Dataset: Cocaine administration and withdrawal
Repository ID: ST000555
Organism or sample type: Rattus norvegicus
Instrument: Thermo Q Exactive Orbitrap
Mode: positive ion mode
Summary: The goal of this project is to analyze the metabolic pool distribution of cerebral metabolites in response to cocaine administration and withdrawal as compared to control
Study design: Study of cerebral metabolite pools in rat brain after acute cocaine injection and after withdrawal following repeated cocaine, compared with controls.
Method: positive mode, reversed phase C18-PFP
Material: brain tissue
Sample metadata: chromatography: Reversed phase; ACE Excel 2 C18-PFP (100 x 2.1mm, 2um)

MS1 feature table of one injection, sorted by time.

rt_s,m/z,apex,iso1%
193,893.1,1.6e5,-
194,223.0,2.0e5,22
194,994.4,1.8e5,73
194,206.1,1.8e5,23
195,192.1,1.6e5,23
196,741.1,3.9e5,29
196,564.3,2.5e5,30
196,186.1,1.9e5,-
197,753.1,1.5e5,31
198,151.2,1.5e6,19
199,150.2,2.0e5,-
199,782.3,1.2e5,67
199,846.5,1.9e5,19
202,760.0,1.6e5,27
202,817.1,3.1e5,39
202,608.3,1.9e5,41
204,247.2,1.2e5,-
204,204.2,2.3e5,-
205,697.4,3.7e5,-
205,470.1,3.3e5,33
205,453.4,3.0e5,25
205,469.4,1.4e5,-
205,475.4,1.3e5,35
205,871.4,8.0e5,-
205,470.0,3.1e5,35
205,696.9,1.2e5,-
206,733.0,1.4e5,-
206,732.4,2.0e5,-
207,737.8,1.9e5,-
207,182.2,2.1e6,13
207,199.0,1.9e6,17
207,378.7,2.7e5,20
207,596.9,2.3e5,63
207,737.4,2.1e5,-
207,360.0,1.7e5,-
207,595.9,1.7e5,-
207,767.0,1.4e5,-
208,198.0,7.6e6,-
208,181.2,7.3e6,-
208,180.3,1.3e6,-
208,360.7,9.8e5,35
208,377.6,5.7e5,-
208,203.1,5.7e5,-
208,135.2,3.1e5,-
208,382.9,2.6e5,37
208,594.9,2.1e5,-
208,376.7,1.7e5,-
208,594.0,1.6e5,-
208,767.6,1.5e5,-
208,850.0,1.8e5,16
211,357.3,2.9e5,5
211,389.3,1.2e5,-
213,764.5,2.3e5,28
214,828.8,1.4e5,31
214,807.2,1.4e5,-
215,853.3,1.4e5,32
215,379.3,2.1e5,-
219,401.3,2.4e5,-
219,280.3,1.7e5,23
220,901.7,1.4e5,24
221,150.2,4.9e6,-
221,151.2,1.2e6,13
221,298.9,7.1e5,-
221,166.9,6.5e5,-
221,300.0,3.2e5,32
221,168.1,1.9e5,-
221,172.2,1.6e5,-
221,298.1,1.4e5,-
221,182.9,1.4e5,-
221,415.9,1.2e5,-
222,181.9,5.3e5,-
222,149.3,4.6e5,-
223,423.3,2.9e5,9
223,180.1,6.3e5,-
224,163.2,2.2e5,-
225,852.4,1.4e5,-
225,445.3,2.8e5,9
227,171.2,2.1e6,10
227,243.1,3.6e5,17
227,340.9,1.7e5,26
228,96.1,3.3e5,-
228,467.4,2.6e5,-
231,604.0,3.3e5,45
231,320.0,3.1e5,34
231,302.2,2.9e5,-
231,602.0,1.2e5,-
231,319.0,6.9e5,-
231,603.0,4.6e5,-
231,301.2,4.2e5,-
232,318.2,3.0e5,-
232,195.9,2.9e5,-
232,489.4,2.1e5,-
234,511.4,2.7e5,14
235,212.0,1.8e5,-
235,147.1,1.6e5,-
236,533.4,2.1e5,18
237,220.0,1.2e5,-
238,366.3,8.2e5,20
239,555.4,1.9e5,-
239,556.1,1.2e5,-
